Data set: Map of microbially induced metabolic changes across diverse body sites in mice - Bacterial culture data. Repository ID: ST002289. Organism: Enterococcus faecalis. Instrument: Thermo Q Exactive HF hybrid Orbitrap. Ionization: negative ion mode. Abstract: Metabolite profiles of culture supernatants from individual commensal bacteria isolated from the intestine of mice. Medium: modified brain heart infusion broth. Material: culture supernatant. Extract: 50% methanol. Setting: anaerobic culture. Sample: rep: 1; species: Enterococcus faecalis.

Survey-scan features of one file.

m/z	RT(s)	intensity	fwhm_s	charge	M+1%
100.926	7	1.7e4	8	-	-
118.004	7	1.4e4	24	-	-
115.897	8	1.4e4	5	-	-
100.926	10	1.4e4	3	-	-
100.926	12	1.6e4	3	-	-
115.944	13	1.2e4	2	-	-
100.914	14	1.8e4	15	-	-
100.926	15	1.8e4	5	1	8
100.926	18	1.6e4	3	-	-
100.926	21	1.4e4	5	-	-
100.926	24	1.7e4	10	-	-
295.735	27	2.9e4	28	-	-
146.927	29	1.9e4	8	-	-
239.128	30	3.2e4	2	-	-
297.732	31	3.8e4	30	-	-
299.729	31	2.0e4	31	-	-
235.819	32	3.3e4	27	1	7
158.072	32	1.2e4	5	-	-
223.027	33	6.7e4	3	-	-
241.038	33	6.6e4	2	-	-
167.836	33	3.8e4	3	-	-
169.833	33	3.3e4	3	-	-
187.133	33	3.3e4	2	-	-
163.897	33	3.3e4	9	-	-
180.066	33	2.7e4	3	-	-
313.237	33	2.2e4	2	-	-
311.221	33	2.0e4	2	-	-
119.907	33	1.9e4	4	-	-
299.025	33	1.3e4	3	-	-
171.831	33	1.2e4	3	-	-
131.071	34	7.0e4	4	-	-
500.782	34	5.3e4	4	-	-
100.914	34	2.7e4	4	-	-
115.897	34	2.2e4	4	-	-
164.071	34	1.9e4	5	-	-
212.936	34	1.9e4	4	-	-
502.777	34	1.7e4	5	-	-
171.946	35	1.0e5	5	-	-
157.011	35	8.7e4	4	-	-
100.926	35	8.1e4	3	1	3
